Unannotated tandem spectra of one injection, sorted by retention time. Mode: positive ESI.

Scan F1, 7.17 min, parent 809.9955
+++ above 30% of base peak:
184.0739
+ below 10%:
125.0022; 185.0767; 616.1719; 626.5182; 750.5066; 782.6276; 784.5809; 785.6276; 786.6100; 787.5984; 807.5682; 807.6108; 807.9814

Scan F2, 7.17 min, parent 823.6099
+++ above 30% of base peak:
184.0736; 812.6117
++ 10-30%:
651.5344; 775.5210; 813.6205
+ below 10%:
185.0766; 186.0785; 764.5305; 765.6198

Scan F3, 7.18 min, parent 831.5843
+++ above 30% of base peak:
773.6255; 831.5938
++ 10-30%:
184.0734
+ below 10%:
506.3566; 528.3455; 629.5443; 689.4485; 771.5129; 772.5002; 772.5494; 772.5751; 772.6163; 812.6079; 813.6025; 813.6373

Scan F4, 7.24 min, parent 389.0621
+++ above 30% of base peak:
195.0368
++ 10-30%:
116.9682; 371.0566
+ below 10%:
134.9777; 389.0633

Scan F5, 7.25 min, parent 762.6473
+++ above 30% of base peak:
184.0740
++ 10-30%:
760.1588
+ below 10%:
86.0977; 125.0002; 184.9633; 185.0757; 510.3551

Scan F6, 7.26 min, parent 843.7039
+++ above 30% of base peak:
785.6528
++ 10-30%:
184.0736; 843.7010
+ below 10%:
783.6319; 784.5304

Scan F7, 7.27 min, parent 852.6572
+++ above 30% of base peak:
794.6072; 852.6501
++ 10-30%:
184.0737

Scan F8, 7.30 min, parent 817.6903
+++ above 30% of base peak:
759.6329
++ 10-30%:
184.0732
+ below 10%:
634.5898; 758.5839

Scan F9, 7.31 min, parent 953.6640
+++ above 30% of base peak:
759.6356
++ 10-30%:
184.0741; 953.6755
+ below 10%:
758.5559; 759.5595

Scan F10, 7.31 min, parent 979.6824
+++ above 30% of base peak:
785.6526
++ 10-30%:
184.0729; 979.6827

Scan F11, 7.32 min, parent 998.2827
+++ above 30% of base peak:
998.2872
++ 10-30%:
355.0706; 371.0998; 429.0912; 445.1172
+ below 10%:
184.0702; 223.0629; 267.0007; 281.0534; 341.0185; 369.1228; 503.1133; 519.1326; 651.1324; 762.5967; 788.6136; 963.2202; 963.2602

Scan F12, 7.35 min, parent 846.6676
+++ above 30% of base peak:
788.6146
++ 10-30%:
184.0747; 846.6650

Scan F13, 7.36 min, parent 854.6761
+++ above 30% of base peak:
796.6208
++ 10-30%:
184.0741; 854.6721

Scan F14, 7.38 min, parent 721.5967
+++ above 30% of base peak:
580.5359
++ 10-30%:
579.5339

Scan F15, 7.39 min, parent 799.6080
+++ above 30% of base peak:
184.0735; 788.6139
++ 10-30%:
658.5751; 781.6339
+ below 10%:
125.0018; 185.0771; 186.0778; 601.5668; 619.5838; 627.5336; 656.5657; 749.6561; 751.5399; 787.6111; 789.5975; 789.6357; 790.6041; 797.0740

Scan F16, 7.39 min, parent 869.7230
+++ above 30% of base peak:
811.6659
++ 10-30%:
184.0737; 869.7131
+ below 10%:
811.5837

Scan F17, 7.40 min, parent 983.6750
+++ above 30% of base peak:
789.6172
++ 10-30%:
788.6144
+ below 10%:
184.0736

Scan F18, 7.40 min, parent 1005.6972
+++ above 30% of base peak:
811.6661
++ 10-30%:
184.0735; 1005.6896

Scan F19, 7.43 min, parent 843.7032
+++ above 30% of base peak:
785.6537
++ 10-30%:
184.0737; 843.7010

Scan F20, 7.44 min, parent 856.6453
+++ above 30% of base peak:
856.6439
++ 10-30%:
184.0730; 798.6290
+ below 10%:
673.5144; 853.9121

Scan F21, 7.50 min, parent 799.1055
+++ above 30% of base peak:
184.0740
+ below 10%:
124.9995; 217.0194; 411.0475; 781.6647; 797.0926; 799.1063

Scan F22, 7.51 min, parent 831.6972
+++ above 30% of base peak:
184.0741; 773.6534; 831.6949

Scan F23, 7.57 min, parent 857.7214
+++ above 30% of base peak:
799.6641
++ 10-30%:
184.0733
+ below 10%:
798.6392

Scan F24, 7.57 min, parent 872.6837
+++ above 30% of base peak:
814.6309
++ 10-30%:
184.0733

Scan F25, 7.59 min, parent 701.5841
+++ above 30% of base peak:
701.5767
++ 10-30%:
59.0636
+ below 10%:
184.0696; 184.0834; 413.3621; 429.3763; 603.5318; 665.4662; 671.4815

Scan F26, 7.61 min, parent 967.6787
+++ above 30% of base peak:
773.6448; 967.6691
++ 10-30%:
184.0732
+ below 10%:
772.6121

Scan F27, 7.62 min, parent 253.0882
+++ above 30% of base peak:
59.0634; 116.9688; 195.0371
+ below 10%:
88.9378; 114.9526; 134.9789; 152.9878; 253.0903

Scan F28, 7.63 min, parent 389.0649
+++ above 30% of base peak:
195.0368
++ 10-30%:
116.9683; 371.0560
+ below 10%:
134.9793; 389.0670

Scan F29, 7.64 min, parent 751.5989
+++ above 30% of base peak:
184.0718; 631.4651; 691.4760
++ 10-30%:
59.0640; 88.0781; 185.0759; 186.0792; 319.1879; 321.2251; 496.2631; 552.3430; 610.5397; 631.4454; 631.4941; 663.4782; 664.4679; 691.5139; 749.2453

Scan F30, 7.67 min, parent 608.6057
+++ above 30% of base peak:
383.1348; 496.2580; 496.2798; 552.3320; 573.4886; 608.6062
++ 10-30%:
59.0635; 337.2692; 384.1369; 440.2043; 495.2752; 551.3223; 573.5086; 591.3591
+ below 10%:
195.0316; 440.2151; 552.3118; 590.5936

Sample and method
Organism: Homo sapiens
Clinical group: bipolar disorder (type I)
Material: fasted plasma
Method: positive mode QTOF
Data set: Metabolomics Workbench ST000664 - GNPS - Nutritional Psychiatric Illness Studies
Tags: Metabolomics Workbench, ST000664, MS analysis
